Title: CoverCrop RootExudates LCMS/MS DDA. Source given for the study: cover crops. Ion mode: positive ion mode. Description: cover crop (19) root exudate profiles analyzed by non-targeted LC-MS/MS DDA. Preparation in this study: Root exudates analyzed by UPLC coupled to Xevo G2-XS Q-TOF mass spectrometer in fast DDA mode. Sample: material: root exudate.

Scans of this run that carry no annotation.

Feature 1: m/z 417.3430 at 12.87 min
109.101;49
122.946;81
129.086;54
131.084;49
151.146;57
163.033;65
191.094;59
203.096;59
223.117;54
231.118;54
233.118;54
245.141;65
251.042;49
275.187;54
276.182;57
283.078;73
284.238;49
292.164;70
292.223;62
295.195;70
311.715;59
318.240;89
320.142;49
329.232;65
335.841;100
353.092;62
372.210;76
401.119;54

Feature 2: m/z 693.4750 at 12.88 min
73.073;47
123.121;45
277.222;66
291.212;48
309.291;63
314.290;43
341.247;48
362.092;59
384.149;52
387.096;45
419.852;38
423.216;39
435.176;45
437.257;95
438.269;73
439.186;50
444.363;43
445.199;41
470.323;98
474.379;39
483.364;100
489.211;38
502.043;64
505.397;75
508.140;39
560.803;95
575.954;72
619.417;72

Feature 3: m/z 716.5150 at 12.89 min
227.129;20
228.143;3
397.223;18
397.244;6
398.227;4
511.401;53
512.402;8
543.466;3
575.507;100
576.511;36
653.409;3
681.502;29
682.486;4
682.517;3

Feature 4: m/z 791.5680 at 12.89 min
59.054;40
157.106;48
158.127;52
195.098;42
205.131;48
217.142;64
232.161;77
388.173;48
389.277;46
441.388;58
445.291;58
447.303;79
455.891;54
463.439;100
536.330;44
546.470;44
569.637;46
573.209;58
593.421;77
603.438;60
615.381;52
675.650;58
724.527;44
731.548;46
738.517;54
755.478;44
755.524;52
766.515;46

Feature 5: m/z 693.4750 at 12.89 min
117.095;1
171.134;1
193.071;1
195.091;1
227.123;1
274.128;1
306.157;1
378.176;1
423.214;1
438.284;1
438.883;1
455.343;2
463.745;1
492.331;1
494.687;1
505.355;1
516.282;1
519.046;1
541.408;1
547.392;1
552.486;1
552.505;1
586.367;1
595.435;1
634.420;1
647.584;1
671.459;1
693.484;100

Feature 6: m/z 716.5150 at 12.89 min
130.038;3
227.128;40
397.222;33
398.208;5
415.229;11
415.249;12
511.404;18
512.395;8
512.420;3
575.507;100
576.491;16
576.511;30
577.499;3
681.491;24
682.483;8
682.507;7
716.504;24

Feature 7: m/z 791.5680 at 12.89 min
99.089;100
113.062;50
117.092;73
175.129;38
185.115;46
185.130;83
186.127;75
208.140;42
214.136;54
223.137;56
347.234;42
431.275;46
447.273;44
495.313;46
516.399;40
530.344;40
563.376;69
568.016;63
603.498;52
621.423;96
655.433;58
670.458;65
676.291;44
683.066;42
710.401;42
720.497;42
730.603;52
746.492;40

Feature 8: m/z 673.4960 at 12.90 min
85.033;8
171.096;8
227.130;17
229.060;5
230.151;5
258.299;6
314.273;10
381.232;12
382.231;13
383.236;6
399.241;31
400.242;22
436.326;6
467.411;6
468.373;19
483.370;15
484.365;23
486.414;10
511.398;6
533.416;5
615.381;10
616.388;7
630.422;9
638.475;69
639.479;12
643.807;5
655.529;9
673.505;100

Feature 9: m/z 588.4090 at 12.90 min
117.955;14
130.067;19
149.131;14
171.097;15
174.071;13
215.027;20
227.129;64
228.143;14
239.233;14
248.135;14
250.187;15
283.126;14
361.340;15
383.317;100
383.335;45
394.095;14
406.302;34
483.377;53
484.375;17
490.368;20
516.445;16
524.737;20
545.427;24
548.335;19
553.411;50
554.411;27
554.872;19
570.347;19

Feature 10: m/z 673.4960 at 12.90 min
139.120;19
155.105;15
155.112;14
171.098;12
227.121;19
227.128;37
317.190;13
340.180;16
377.263;19
382.232;12
383.232;14
399.237;27
400.238;100
401.244;20
416.249;24
467.367;29
468.381;40
483.409;20
484.380;40
489.410;12
573.401;18
629.477;18
638.443;21
638.465;58
638.491;12
639.460;14
639.487;21
640.469;14

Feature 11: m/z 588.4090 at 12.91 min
125.092;17
144.072;23
151.031;16
177.154;18
227.126;43
227.138;34
249.106;24
285.275;17
315.177;18
316.184;21
316.195;26
349.227;17
383.314;35
383.330;94
384.336;64
393.300;20
430.372;20
433.372;34
436.265;16
457.326;17
460.088;20
483.367;100
485.453;29
497.824;23
501.442;21
525.433;17
553.399;54
553.415;91

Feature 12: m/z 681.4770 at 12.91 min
95.082;7
97.101;6
109.100;5
125.099;32
153.091;15
171.095;9
171.108;53
173.120;6
177.160;5
227.127;67
228.142;7
245.146;25
278.804;6
397.221;100
398.230;34
413.287;6
493.391;20
511.393;14
511.409;8
512.403;10
529.363;8
563.365;6
563.414;5
576.467;6
637.495;12
646.478;9
647.397;7
649.427;6

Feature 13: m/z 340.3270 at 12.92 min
57.038;5
58.063;5
88.073;4
88.080;4
102.089;4
116.111;5
127.126;4
130.118;9
139.039;5
172.168;4
187.038;4
200.098;4
200.951;5
247.248;4
253.114;7
259.204;5
273.050;4
279.018;4
283.051;4
284.298;100
285.294;14
285.309;6
299.122;4
299.142;4
301.071;4
316.817;6
323.265;5
340.326;4

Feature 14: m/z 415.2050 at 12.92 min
79.053;4
83.087;5
95.088;5
97.096;7
97.103;51
98.109;8
101.044;8
101.058;4
109.099;8
111.081;10
125.098;100
126.094;4
136.090;4
147.015;4
147.029;4
153.093;15
171.101;52
191.106;4
201.075;5
205.101;5
208.042;4
217.098;5
227.136;5
247.097;7
287.180;4
313.200;4
380.192;4
398.289;4

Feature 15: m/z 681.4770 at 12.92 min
81.037;13
111.082;8
125.099;54
153.086;10
171.104;100
172.102;12
172.109;13
175.134;13
186.126;23
227.123;26
227.142;17
228.126;12
239.143;12
350.272;15
352.107;8
368.223;9
397.218;59
397.233;24
398.227;9
468.043;9
493.391;40
511.398;15
511.419;17
512.406;13
654.492;8
663.513;14
664.508;15
681.475;65

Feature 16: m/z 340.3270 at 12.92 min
71.086;7
74.099;10
93.029;9
95.052;7
102.095;7
129.038;7
137.019;7
162.041;7
186.175;7
195.065;7
200.204;10
202.076;7
220.136;9
224.088;7
232.150;8
242.016;7
248.988;7
265.022;15
265.119;9
266.279;9
281.044;7
284.284;21
284.298;100
285.296;24
285.315;7
301.079;24
318.214;27

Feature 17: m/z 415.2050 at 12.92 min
67.055;8
81.068;9
83.085;18
91.062;12
94.070;8
97.097;19
97.104;61
107.087;15
115.055;8
117.066;8
125.099;100
137.065;8
147.126;10
153.101;8
171.105;84
172.101;10
172.112;8
173.141;8
177.071;12
183.116;9
189.071;14
227.128;10
245.084;8
253.172;10
257.144;11
257.183;8
313.199;8
375.320;15

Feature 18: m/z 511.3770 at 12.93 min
67.063;15
81.070;51
83.084;22
97.102;61
100.091;27
107.082;27
125.065;15
125.092;49
125.102;77
133.085;37
149.027;14
153.088;21
171.095;21
171.102;100
171.109;40
223.111;21
227.128;52
228.128;16
228.141;14
249.265;14
282.174;12
344.194;22
361.146;18
415.126;16
448.433;13
493.314;14
493.344;22
511.381;90

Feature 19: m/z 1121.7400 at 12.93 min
421.205;4
423.198;4
423.227;8
533.390;7
606.434;4
663.469;4
721.470;43
721.501;100
722.460;4
722.503;48
788.525;4
996.385;5
1025.989;7
1047.730;6
1048.504;7
1066.818;4

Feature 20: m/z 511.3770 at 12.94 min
55.053;11
96.093;13
97.099;47
98.105;13
107.085;11
124.082;28
125.088;13
125.096;28
125.103;31
126.101;13
133.081;53
135.083;17
137.134;11
145.105;11
153.095;16
171.103;100
175.094;11
177.123;13
227.127;11
227.160;13
239.141;11
256.270;13
270.098;13
283.269;17
284.308;15
305.099;23
311.303;16
427.299;13

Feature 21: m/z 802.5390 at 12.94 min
173.119;1
270.183;2
319.220;1
320.179;1
327.244;1
356.219;1
365.224;1
449.312;1
478.331;1
539.107;1
546.046;1
575.472;2
587.348;1
617.485;1
634.494;1
704.929;1
751.725;1
762.055;2
784.555;2
785.629;1
794.568;1
802.545;100

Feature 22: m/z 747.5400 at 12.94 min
117.090;4
131.071;4
204.953;5
235.133;4
236.155;21
249.097;6
260.169;3
286.221;3
292.180;4
401.222;7
406.376;4
425.212;5
488.313;4
533.377;5
550.501;4
561.423;3
579.508;5
587.081;4
604.901;4
605.509;3
622.385;12
622.927;4
632.525;6
667.558;4
700.464;4
702.474;4
730.364;4
747.540;100

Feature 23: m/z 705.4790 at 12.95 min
189.203;3
209.063;2
211.100;3
267.158;3
341.924;2
399.997;2
419.394;2
439.786;3
448.290;2
477.354;2
505.365;3
519.425;2
563.272;3
564.500;2
574.501;2
634.472;3
643.530;3
645.532;3
664.487;5
665.432;2
666.467;2
669.482;3
670.469;2
670.948;3
674.567;3
678.962;2
692.958;3
705.488;100

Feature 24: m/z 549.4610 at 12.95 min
85.103;100
107.080;50
109.097;48
109.104;50
123.128;60
127.154;45
133.085;52
150.127;48
191.176;50
208.114;81
213.105;48
289.257;62
292.219;52
303.709;48
321.224;48
383.183;62
391.216;88
417.371;60
419.287;67
420.982;60
421.174;50
439.142;60
446.469;55
473.661;50
506.319;55
517.394;62
532.478;62
541.708;60

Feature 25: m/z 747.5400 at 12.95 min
87.043;51
162.964;85
181.081;28
259.148;28
269.103;28
295.199;100
297.179;51
346.145;29
437.220;71
476.175;34
489.314;32
489.345;54
513.472;31
569.438;28
589.356;28
593.289;38
601.469;43
615.889;40
618.405;28
662.424;32
662.480;35
683.497;62
684.570;45
687.540;37
688.549;31
702.496;32
719.501;37
736.889;31

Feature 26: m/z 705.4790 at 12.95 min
115.076;3
280.900;4
295.151;6
301.262;4
313.166;3
314.277;3
333.144;3
380.185;4
385.250;6
389.242;3
477.386;12
489.425;4
545.382;3
571.419;3
583.497;5
589.443;5
639.329;3
646.597;4
661.519;3
662.955;4
666.371;5
670.463;8
671.435;3
671.493;3
671.950;3
679.384;4
688.373;5
705.477;100

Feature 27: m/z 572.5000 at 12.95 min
85.107;22
90.056;22
97.103;15
100.110;14
111.087;20
197.113;15
264.272;32
265.257;47
270.277;27
282.279;100
283.287;19
300.285;33
318.301;17
347.337;15
373.334;17
454.269;17
513.234;22
516.274;39
519.511;28
531.442;17
536.501;19
536.516;19
554.510;39
554.527;58
555.456;36
555.476;24
555.504;32
555.534;15

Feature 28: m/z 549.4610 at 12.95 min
72.086;41
99.122;29
123.123;40
157.105;27
160.126;27
167.151;27
169.163;34
213.104;33
221.100;38
255.944;36
275.138;27
305.077;29
362.934;33
369.276;44
377.355;33
405.170;64
412.344;33
423.221;100
424.217;29
447.383;33
448.224;27
451.206;51
462.332;42
478.278;33
489.433;31
509.285;47
509.367;27
515.411;52

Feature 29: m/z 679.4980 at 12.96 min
155.107;2
157.126;1
176.129;2
210.122;2
233.185;1
255.169;1
291.207;1
307.085;1
378.199;2
380.668;1
399.416;1
409.092;2
419.459;3
448.236;1
490.442;1
491.380;2
509.395;2
537.489;2
538.504;1
542.401;2
547.452;1
617.551;1
633.520;3
635.349;2
635.536;2
636.393;3
641.724;3
679.505;100

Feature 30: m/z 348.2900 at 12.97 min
57.077;11
81.033;19
85.081;8
86.095;24
86.099;51
86.104;21
87.106;11
91.053;46
95.051;14
95.086;16
109.096;7
112.077;100
113.085;8
121.103;7
122.098;16
133.102;14
138.093;7
149.104;7
149.142;8
150.091;8
157.166;7
203.041;7
210.162;8
210.178;8
247.133;7
263.251;28
274.138;9
306.316;15

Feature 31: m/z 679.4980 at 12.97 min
117.088;17
151.152;32
152.049;19
175.135;32
227.073;23
261.090;17
298.087;19
395.213;29
407.224;21
409.855;19
429.171;21
442.282;18
443.235;73
467.673;19
475.427;31
482.302;29
485.025;20
522.358;33
528.403;19
529.457;25
538.499;100
539.508;27
575.483;18
597.463;27
619.565;47
635.346;37
635.369;19
661.465;35

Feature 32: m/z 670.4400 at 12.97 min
331.169;77
331.693;68
423.227;77
553.435;100
626.340;77
653.516;70

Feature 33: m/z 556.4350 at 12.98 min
83.087;9
95.093;40
109.066;9
133.095;13
136.081;9
142.091;11
154.086;100
155.086;11
164.077;10
172.101;80
177.111;10
242.093;12
273.110;9
303.317;9
353.227;9
384.378;8
385.410;10
391.360;12
415.261;12
415.279;20
447.191;10
475.359;17
478.270;10
508.425;18
515.273;9
538.445;50
539.460;11
556.432;24

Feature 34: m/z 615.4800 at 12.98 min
97.099;35
101.060;34
115.054;41
117.080;34
133.086;76
145.096;34
149.141;64
166.174;35
188.108;35
191.106;43
219.061;35
262.227;53
271.242;34
279.189;51
283.228;82
333.204;50
333.246;46
335.264;37
337.267;100
399.338;34
422.350;45
423.233;43
474.372;62
485.316;78
499.459;37
557.458;43
591.055;47
597.483;53

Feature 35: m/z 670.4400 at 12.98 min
88.077;80
131.112;60
163.078;84
220.246;66
227.125;60
316.202;100
411.354;78
506.114;68
578.657;66
599.342;70
614.060;84
629.343;93
631.379;66

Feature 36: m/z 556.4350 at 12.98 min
84.043;19
89.066;21
94.059;25
111.080;26
123.118;24
137.065;16
142.092;38
144.075;15
154.088;100
154.094;27
172.096;78
182.085;16
190.111;16
231.076;37
244.805;21
349.334;21
349.350;28
366.374;16
367.144;29
384.388;22
394.378;25
445.274;23
477.352;16
477.407;23
493.450;15
538.434;20
538.455;28
542.643;16

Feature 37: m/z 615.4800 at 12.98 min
69.070;16
107.088;32
117.076;21
149.132;18
159.100;32
159.114;16
166.091;23
218.201;29
224.187;46
231.211;24
250.192;44
261.220;40
261.233;100
262.230;25
297.229;24
335.253;29
337.272;54
383.336;17
409.340;18
421.238;23
425.343;26
445.198;35
461.361;16
491.328;16
523.464;45
597.503;37
598.502;18
599.486;17

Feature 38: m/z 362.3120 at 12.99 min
69.071;100
72.078;52
95.090;81
98.065;42
111.037;42
136.116;44
140.083;69
140.114;38
149.031;92
149.140;44
153.115;38
159.011;60
160.126;44
185.091;40
205.026;54
205.110;42
219.122;38
220.133;42
222.136;42
233.149;42
237.158;73
245.142;98
253.156;54
259.169;48
274.044;50
320.301;75
346.163;56
346.220;79

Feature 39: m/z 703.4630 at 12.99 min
112.114;2
167.925;3
175.151;3
221.124;2
243.172;3
265.155;6
279.192;2
296.293;2
309.246;2
328.163;2
357.058;2
371.243;2
387.250;6
399.767;3
424.229;3
429.371;2
489.355;2
496.435;2
541.471;3
547.343;3
573.426;2
573.461;2
636.508;3
641.503;4
663.556;2
685.417;2
685.461;2
703.471;100

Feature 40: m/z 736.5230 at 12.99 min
233.192;7
247.056;8
297.072;9
316.197;7
348.257;7
352.257;8
375.708;9
396.233;7
423.236;10
425.213;7
436.265;8
469.363;7
481.301;7
482.306;8
516.219;7
537.958;7
542.449;11
547.378;7
561.514;7
595.460;7
597.483;7
605.208;12
607.925;10
629.346;7
648.451;14
682.446;7
695.485;7
736.530;100

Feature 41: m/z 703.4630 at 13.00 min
101.054;11
133.088;7
140.066;12
171.111;7
173.096;6
236.158;25
275.188;6
307.150;12
328.262;6
373.088;6
393.157;6
399.200;8
409.757;6
415.272;6
439.282;6
503.279;6
533.380;7
551.318;6
557.471;9
562.503;6
567.390;7
573.472;7
582.400;14
631.409;9
632.428;8
646.454;24
650.600;7
703.463;100

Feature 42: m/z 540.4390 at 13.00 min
85.108;15
93.074;8
120.086;12
121.067;26
126.087;10
138.094;100
139.074;19
139.088;17
156.100;33
156.115;24
174.125;16
223.215;8
252.233;9
298.225;8
353.158;10
366.380;10
384.392;9
384.410;8
425.299;11
455.431;8
492.440;15
500.315;9
504.436;11
505.444;16
522.429;12
522.457;91
523.235;12
523.460;18

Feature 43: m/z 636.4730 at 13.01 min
181.085;7
181.133;7
201.051;13
211.070;6
218.135;6
238.183;6
253.095;10
287.218;6
308.196;7
379.249;6
398.342;10
423.221;12
429.108;8
473.358;12
483.229;7
490.198;7
505.167;10
506.653;10
517.327;6
525.256;7
537.362;6
572.511;7
573.455;6
580.470;13
602.505;6
608.366;7
609.377;7
636.475;100

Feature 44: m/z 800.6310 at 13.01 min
89.061;20
117.086;20
129.073;24
145.108;20
151.070;25
191.044;20
196.147;30
236.103;28
363.094;22
369.226;28
413.368;20
440.059;20
441.081;21
445.269;21
456.343;40
492.345;21
631.465;33
650.408;20
655.424;21
697.492;22
710.969;34
733.545;27
755.601;100
757.469;21
783.563;40
784.353;68
784.507;28
786.151;32

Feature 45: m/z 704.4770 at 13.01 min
83.088;63
99.115;37
101.057;39
156.089;37
157.102;54
225.115;39
263.140;82
265.190;44
307.152;63
312.061;54
355.073;76
361.195;37
363.291;48
381.281;61
393.302;48
423.202;44
471.290;100
496.318;46
524.864;54
525.846;50
548.525;50
582.383;50
592.311;59
616.542;56
629.483;43
631.882;43
643.537;80
686.513;48

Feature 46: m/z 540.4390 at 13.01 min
82.068;10
89.061;11
98.095;9
109.108;8
110.098;20
110.106;10
112.075;10
121.067;13
126.095;11
133.084;6
138.086;21
138.094;67
139.071;9
139.096;10
156.104;89
174.115;23
177.117;7
240.239;10
242.017;8
327.200;6
371.354;8
384.380;9
481.318;7
486.442;21
504.439;10
522.453;100
523.457;28
537.115;6

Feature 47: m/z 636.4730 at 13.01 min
110.101;43
235.170;57
254.163;39
292.199;48
308.167;54
338.189;67
355.341;41
376.329;59
381.158;46
386.367;43
399.222;43
399.305;61
401.296;54
410.343;39
411.316;43
424.258;100
429.115;57
521.715;65
537.552;72
551.388;41
552.358;46
572.266;43
577.106;41
581.304;52
590.725;78
595.515;50
608.380;72
624.328;65

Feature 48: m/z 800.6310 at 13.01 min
133.082;5
149.128;9
161.124;11
184.078;12
213.113;7
256.235;8
297.334;6
319.078;10
341.350;14
343.113;7
386.370;6
410.317;5
438.793;6
459.293;7
483.382;5
558.353;5
566.460;10
573.448;7
584.431;7
593.464;7
629.533;6
696.543;13
712.000;6
723.669;7
738.532;6
754.499;6
782.569;8
800.630;100

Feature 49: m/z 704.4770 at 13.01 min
100.118;25
101.063;24
186.119;33
228.817;35
343.224;20
363.270;21
380.039;48
380.247;40
390.320;21
405.145;22
409.766;23
503.312;22
506.325;22
517.397;25
533.294;24
557.817;28
564.531;53
571.370;25
581.212;26
584.900;24
601.480;33
618.474;25
645.380;20
659.161;23
669.557;26
679.485;80
687.468;26
704.466;100

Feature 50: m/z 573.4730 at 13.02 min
111.119;43
121.072;85
163.152;34
217.175;30
227.128;30
253.222;75
283.152;38
302.202;33
313.212;36
323.035;31
332.278;31
369.325;33
427.258;33
439.368;43
477.266;34
481.365;39
486.377;46
513.424;100
515.448;34
532.444;75
553.344;33
555.420;38
555.474;72

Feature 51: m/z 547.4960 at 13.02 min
84.065;3
135.123;3
147.121;11
152.026;3
163.135;4
171.066;3
179.120;4
179.180;3
182.189;3
210.186;100
211.185;4
227.211;33
227.223;4
228.216;3
229.086;7
263.044;3
312.295;3
334.287;11
420.331;5
433.203;4
467.322;4
485.330;4
485.423;3
487.401;4
487.424;5
530.488;22
530.517;5
547.499;6
